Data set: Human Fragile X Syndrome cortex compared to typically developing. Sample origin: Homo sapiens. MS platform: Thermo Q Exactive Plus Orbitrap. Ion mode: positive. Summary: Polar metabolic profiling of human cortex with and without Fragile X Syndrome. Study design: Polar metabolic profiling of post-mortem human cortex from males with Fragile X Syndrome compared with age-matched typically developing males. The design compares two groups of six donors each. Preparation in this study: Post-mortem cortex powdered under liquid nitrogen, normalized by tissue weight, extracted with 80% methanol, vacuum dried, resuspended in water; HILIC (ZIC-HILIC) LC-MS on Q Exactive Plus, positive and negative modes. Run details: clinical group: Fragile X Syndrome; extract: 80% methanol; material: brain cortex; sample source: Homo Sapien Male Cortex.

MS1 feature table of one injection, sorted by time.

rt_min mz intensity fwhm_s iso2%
4.62 114.080 5.7e5 17 -
4.62 114.058 2.8e5 24 -
4.62 115.072 2.7e5 22 -
4.62 171.100 1.2e5 30 -
4.62 249.107 9.5e4 16 -
4.62 355.159 4.8e4 17 -
4.65 366.151 6.9e4 10 -
4.65 117.074 6.9e4 22 -
4.67 144.066 5.4e5 45 -
4.67 165.076 1.1e5 36 -
4.67 178.035 8.5e4 48 -
4.67 264.082 5.3e4 32 -
4.70 289.047 5.1e5 6 -
4.70 195.123 4.9e5 6 -
4.70 228.122 2.2e5 20 -
4.70 144.138 1.5e5 87 -
4.70 167.093 8.7e4 13 -
4.70 180.129 7.9e4 74 -
4.72 325.154 4.7e5 27 -
4.72 86.072 3.4e5 22 -
4.72 210.087 2.9e5 23 -
4.72 291.045 2.3e5 17 -
4.72 233.113 7.4e4 10 -
4.74 114.074 4.0e5 23 -
4.74 114.076 3.3e5 23 -
4.74 88.078 7.6e4 9 -
4.74 232.169 7.3e4 16 -
4.77 114.054 5.7e5 10 -
4.77 150.055 2.1e5 30 -
4.77 117.102 9.1e4 27 -
4.77 339.141 7.1e4 14 -
4.77 226.024 6.2e4 24 -
4.79 120.076 2.2e5 7 -
4.79 152.022 2.1e5 23 -
4.79 137.107 2.1e5 9 -
4.79 158.118 2.0e5 26 -
4.79 122.088 1.5e5 19 -
4.79 159.157 1.0e5 12 -
4.79 124.112 6.6e4 14 -
4.79 326.157 6.2e4 13 -
4.82 114.077 2.3e5 14 -
4.82 119.073 1.2e5 6 -
4.82 190.086 1.2e5 17 -
4.82 416.212 1.1e5 26 -
4.82 105.070 1.1e5 33 -
4.82 300.278 9.5e4 23 -
4.82 197.090 9.4e4 22 -
4.82 236.073 8.6e4 13 -
4.82 170.093 7.1e4 29 -
4.82 280.097 6.1e4 12 -
4.82 95.086 5.4e4 10 -
4.84 119.086 4.8e5 16 -
4.84 132.065 2.3e5 29 -
4.84 121.078 2.0e5 14 -
4.84 267.058 1.8e5 12 -
4.84 298.114 1.8e5 17 -
4.84 93.070 1.4e5 19 -
4.84 226.082 1.3e5 17 -
4.84 272.160 9.0e4 16 -
4.84 934.007 6.2e4 16 -
4.84 175.131 6.1e4 13 -
4.84 229.118 5.8e4 14 -
4.86 107.049 4.5e5 17 -
4.86 283.129 4.4e5 32 -
4.86 268.127 2.7e5 37 -
4.86 193.095 1.5e5 13 -
4.86 227.100 1.4e5 16 -
4.86 269.074 1.3e5 14 -
4.86 305.110 1.1e5 12 -
4.86 102.047 1.1e5 14 -
4.86 192.102 9.7e4 14 -
4.86 144.081 8.3e4 12 -
4.86 371.032 6.3e4 6 -
4.86 282.142 5.6e4 12 -
4.89 210.050 3.0e5 26 -
4.89 167.083 1.9e5 9 -
4.89 247.148 1.2e5 37 -
4.89 181.053 1.2e5 17 -
4.89 317.182 1.1e5 27 -
4.89 365.207 9.9e4 13 -
4.89 326.182 9.8e4 16 -
4.89 284.143 9.6e4 34 -
4.89 134.081 9.3e4 19 -
4.89 212.105 8.5e4 14 -
4.89 112.076 7.7e4 46 -
4.89 343.197 6.9e4 12 -
4.89 143.154 5.8e4 23 -
4.91 146.081 3.9e5 42 -
4.91 250.104 3.4e5 19 -
4.91 120.076 2.5e5 10 -
4.91 454.119 1.7e5 26 -
4.91 245.076 1.1e5 17 -
4.91 140.070 9.2e4 24 -
4.91 347.192 7.5e4 10 -
4.91 339.164 7.4e4 12 -
4.91 259.049 7.4e4 10 -
4.91 147.076 7.3e4 14 -
4.91 277.127 6.5e4 22 -
4.91 109.101 6.1e4 33 -
4.91 191.164 6.0e4 14 -
4.91 231.054 5.7e4 10 -
4.91 166.064 5.7e4 10 -
4.91 79.055 5.6e4 13 -
4.91 113.037 4.4e4 6 -
4.94 125.071 5.1e5 17 -
4.94 143.082 3.4e5 14 -
4.94 278.117 2.5e5 26 -
4.94 237.090 1.3e5 30 -
4.94 214.099 1.3e5 17 -
4.94 108.045 1.1e5 19 -
4.94 292.102 6.9e4 9 -
4.94 259.147 6.9e4 9 -
4.94 182.081 6.7e4 10 -
4.94 215.094 5.9e4 12 -
4.94 215.103 5.7e4 16 -
4.96 200.128 4.3e5 34 -
4.96 114.055 3.8e5 10 -
4.96 200.092 1.5e5 27 -
4.96 284.197 1.4e5 24 -
4.96 289.040 9.7e4 24 -
4.96 284.961 8.8e4 171 -
4.96 241.180 6.3e4 14 -
4.96 81.070 6.0e4 9 -
4.96 338.341 5.6e4 9 -
4.98 102.092 2.9e5 32 -
4.98 208.064 1.9e5 30 -
4.98 73.077 1.2e5 14 -
4.98 105.066 1.2e5 13 -
4.98 316.284 1.0e5 16 -
4.98 159.075 8.4e4 16 -
4.98 126.055 7.0e4 10 -
4.98 187.107 6.4e4 13 -
5.01 180.032 3.4e5 14 -
5.01 311.146 1.2e5 16 -
5.01 140.071 1.0e5 13 -
5.01 146.027 8.3e4 19 -
5.01 107.071 7.9e4 13 -
5.03 283.140 5.2e5 36 -
5.03 134.118 1.0e5 23 -
5.03 276.155 8.5e4 55 -
5.03 123.081 6.5e4 14 -
5.06 129.102 5.3e5 17 -
5.06 279.093 4.9e5 13 -
5.06 126.066 3.0e5 16 -
5.06 146.980 2.8e5 23 -
5.06 143.118 2.0e5 35 -
5.06 243.185 1.8e5 11 -
5.06 168.069 1.4e5 13 -
5.06 172.169 1.4e5 30 -
5.06 85.077 1.3e5 23 -
5.06 156.158 1.2e5 14 -
5.06 139.098 1.1e5 6 -
5.06 169.133 1.1e5 14 -
5.06 198.128 8.3e4 11 -
5.06 99.056 7.5e4 14 -
5.06 256.263 7.4e4 36 -
5.08 401.250 2.6e5 32 -
5.08 183.107 2.4e5 19 -
5.08 296.063 1.3e5 21 -
5.08 183.101 9.0e4 20 -
5.08 137.001 8.9e4 6 -
5.08 302.171 8.3e4 29 -
5.08 188.176 6.1e4 53 -
5.10 213.123 3.6e5 33 -
5.10 253.118 3.3e5 33 -
5.10 136.993 3.0e5 10 -
5.10 95.061 2.1e5 44 -
5.10 172.112 1.8e5 14 -
5.10 137.075 1.3e5 17 -
5.10 82.014 1.1e5 36 -
5.10 206.102 9.1e4 23 -
5.10 140.053 8.0e4 13 -
5.10 176.111 7.0e4 14 -
5.10 286.237 6.5e4 19 -
5.13 137.032 3.7e5 23 -
5.13 94.040 3.3e5 19 -
5.13 203.102 1.4e5 30 -
5.13 341.156 1.2e5 21 -
5.13 127.123 1.2e5 19 -
5.13 148.097 9.4e4 19 -
5.15 240.109 2.1e5 21 -
5.15 193.088 1.6e5 10 -
5.15 203.048 1.5e5 26 -
5.15 481.131 1.4e5 26 -
5.15 120.102 1.4e5 17 -
5.15 252.053 1.3e5 20 -
5.15 211.200 1.3e5 20 -
5.15 99.092 1.0e5 24 -
5.15 83.086 7.9e4 34 -
5.17 228.098 5.3e5 29 -
5.17 112.051 2.8e5 14 -
5.17 174.076 2.0e5 30 -
5.17 208.099 1.8e5 11 -
5.17 210.114 1.5e5 14 -
5.17 120.066 1.4e5 19 -
5.17 224.114 1.1e5 17 -
5.17 146.027 1.1e5 10 -
5.17 329.099 1.0e5 20 -
5.17 186.076 1.0e5 36 -
5.17 236.150 9.7e4 21 -
5.17 277.199 9.7e4 31 -
5.17 175.999 8.8e4 14 -
5.17 311.040 8.4e4 21 -
5.17 109.076 5.6e4 7 -
5.20 94.066 2.6e5 33 -
5.20 120.019 1.7e5 20 -
5.20 372.186 1.5e5 20 -
5.20 142.086 1.0e5 39 -
5.20 95.086 1.0e5 10 -
5.20 188.129 9.0e4 32 -
5.22 246.108 2.8e5 33 -
5.22 146.060 1.2e5 23 -
5.22 295.140 1.2e5 27 -
5.22 128.107 9.8e4 131 -
5.22 178.086 9.4e4 10 -
5.22 381.212 9.0e4 10 -
5.22 240.142 7.1e4 13 -
5.25 137.061 5.1e5 6 -
5.25 192.065 4.4e5 16 -
5.25 162.076 3.6e5 43 -
5.27 177.000 2.8e5 26 -
5.27 134.060 1.2e5 21 -
5.27 146.109 7.8e4 17 -
5.29 152.071 5.0e5 21 -
5.29 136.076 1.6e5 27 -
5.29 200.054 1.3e5 19 -
5.32 160.025 3.3e5 27 -
5.32 170.100 7.2e4 9 -
5.34 145.099 1.3e5 20 -
5.34 196.984 1.0e5 20 -
5.34 133.099 9.4e4 20 -
5.34 269.059 8.3e4 9 -
5.34 87.094 6.0e4 9 -
5.34 657.233 5.2e4 17 -
5.34 140.071 4.5e4 9 -
5.36 132.107 1.4e5 13 -
5.36 239.102 1.1e5 44 -
5.36 156.158 9.6e4 16 -
5.36 502.410 9.5e4 19 -
5.36 245.149 8.7e4 19 -
5.36 157.170 6.7e4 17 -
5.36 89.108 6.1e4 14 -
5.36 173.128 4.2e4 9 -
5.39 243.170 1.5e5 26 -
5.39 377.117 1.1e5 17 -
5.39 196.181 9.7e4 7 -
5.39 263.061 5.3e4 19 -
5.39 297.242 4.2e4 9 -
5.39 221.092 4.1e4 14 -
5.39 79.022 3.6e4 19 -
5.41 182.058 1.2e5 13 -
5.41 302.218 1.1e5 41 -
5.41 114.105 4.4e4 7 -
5.43 285.062 1.2e5 23 -
5.43 142.142 5.5e4 16 -
5.43 126.128 5.5e4 14 -
5.43 253.216 3.8e4 7 -
5.43 264.123 3.7e4 10 -
5.43 259.103 3.5e4 7 -
5.43 316.284 3.5e4 9 -
5.43 204.137 3.1e4 13 -
5.46 124.036 1.0e5 27 -
5.46 261.181 6.4e4 10 -
5.46 184.068 6.3e4 10 -
5.46 207.080 4.2e4 11 -
5.46 79.042 3.4e4 10 -
5.48 182.165 3.8e5 177 -
5.48 121.072 1.6e5 23 -
5.48 203.074 6.5e4 19 -
5.48 182.009 5.5e4 13 -
5.48 192.138 4.7e4 11 -
5.48 116.062 4.0e4 14 -
5.51 85.029 1.1e5 40 -
5.51 204.113 9.5e4 10 -
5.51 443.082 7.8e4 11 -
5.51 393.297 5.6e4 14 -
5.51 169.133 5.4e4 13 -
5.51 176.139 4.7e4 14 -
5.53 156.150 1.0e5 23 -
5.53 165.062 5.7e4 21 -
5.53 161.132 3.3e4 10 -
5.55 140.068 2.2e5 27 -
5.55 177.135 1.3e5 21 -
5.55 143.041 1.0e5 14 -
5.55 165.139 7.1e4 24 -
5.55 218.211 5.3e4 10 -
5.55 254.111 5.0e4 14 -
5.55 101.108 4.5e4 11 -
5.55 275.171 3.3e4 10 -
5.58 130.086 3.6e5 13 -
5.58 303.191 8.3e4 17 -
5.58 118.123 8.0e4 9 -
5.58 97.085 5.0e4 9 -
5.58 219.174 4.7e4 11 -
5.58 136.084 4.4e4 20 -
5.58 180.067 4.0e4 16 -
5.58 123.092 4.0e4 16 -
5.58 95.086 3.8e4 9 -
5.60 328.136 3.7e5 32 -
5.60 144.982 2.0e5 7 -
5.60 271.143 7.9e4 19 -
5.60 204.116 6.8e4 16 -
5.60 480.175 4.2e4 9 -
5.63 118.082 4.7e5 9 -
5.63 157.134 2.7e5 155 -
5.63 145.049 8.5e4 19 -
5.65 382.147 3.7e5 27 -
5.65 120.090 2.8e5 7 -
5.65 200.049 7.8e4 9 -
5.65 507.183 5.1e4 11 -
5.67 509.160 4.4e5 19 -
5.67 257.053 1.9e5 31 -
5.67 116.127 7.1e4 19 -
5.67 183.082 5.0e4 9 -
5.70 118.080 3.3e5 14 -
5.70 118.093 2.3e5 20 -
5.70 118.100 2.1e5 19 -
5.70 279.134 1.6e5 26 -
5.70 264.155 7.8e4 14 -
5.70 115.095 7.4e4 22 -
5.70 109.076 7.4e4 22 -
5.70 559.169 5.9e4 14 -
5.72 118.083 5.3e5 10 -
5.72 119.083 4.4e5 20 -
5.72 235.165 4.3e5 24 -
5.72 98.097 3.2e5 163 -
5.72 328.160 2.6e5 16 -
5.72 137.063 2.0e5 11 -
5.72 118.075 1.9e5 9 -
5.72 372.151 1.1e5 20 -
5.72 193.155 8.4e4 21 -
5.72 133.101 6.4e4 13 -
5.72 211.069 5.9e4 9 -
5.72 134.081 5.5e4 19 -
5.72 166.098 5.0e4 16 -
5.75 110.035 5.4e5 17 -
5.75 146.980 4.2e5 11 -
5.75 502.158 2.4e5 39 -
5.75 232.129 1.7e5 24 -
5.75 136.994 1.4e5 13 -
5.75 118.045 1.1e5 16 -
5.75 577.124 1.1e5 19 -
5.75 581.132 9.1e4 27 -
5.75 341.182 8.6e4 13 -
5.75 256.263 6.4e4 29 -
5.75 233.113 5.4e4 16 -
5.77 202.071 3.7e5 11 -
5.77 106.087 1.7e5 19 -
5.77 161.096 6.8e4 11 -
5.77 210.087 6.5e4 26 -
5.77 386.159 6.4e4 9 -
5.77 156.102 6.0e4 9 -
5.79 538.172 4.5e5 22 -
5.79 443.152 3.8e5 19 -
5.79 270.085 2.0e5 19 -
5.79 319.140 1.6e5 24 -
5.79 106.049 1.0e5 17 -
5.79 127.073 1.0e5 19 -
5.79 307.053 8.7e4 13 -
5.79 83.050 7.1e4 26 -
5.79 292.048 6.8e4 9 -
5.79 292.102 6.6e4 16 -
5.79 545.155 5.9e4 7 -
5.79 127.087 5.9e4 17 -
5.79 109.101 5.4e4 11 -
5.82 104.107 5.4e5 6 -
5.82 308.047 4.8e5 35 -
5.82 156.042 4.3e5 30 -
5.82 94.040 1.5e5 16 -
5.82 257.147 1.3e5 13 -
5.82 313.052 1.2e5 37 -
5.82 274.092 1.2e5 24 -
5.82 288.191 1.1e5 27 -
5.82 567.136 1.0e5 20 -
5.82 562.158 8.2e4 14 -
5.82 129.048 8.1e4 19 -
5.82 316.223 6.7e4 23 -
5.82 184.064 6.7e4 10 -
5.82 217.064 6.4e4 13 -
5.82 105.070 4.5e4 14 -
5.84 118.065 2.4e5 10 -
5.84 137.054 2.2e5 19 -
5.84 118.099 1.5e5 16 -
5.84 137.099 1.4e5 16 -
5.84 293.075 9.7e4 19 -
5.84 357.188 9.6e4 30 -
5.84 107.071 9.5e4 87 -
5.84 134.031 8.8e4 7 -
5.84 310.059 7.4e4 16 -
5.84 318.191 6.5e4 36 -
5.86 102.055 4.2e5 17 -
5.86 136.994 1.2e5 12 -
5.86 118.045 1.1e5 10 -
5.86 137.032 1.1e5 16 -
5.86 164.092 9.8e4 17 -
5.86 139.046 9.3e4 24 -
5.86 324.217 8.5e4 51 -
5.86 316.284 7.8e4 71 -
5.86 116.062 6.1e4 10 -
5.89 314.146 5.4e5 22 -
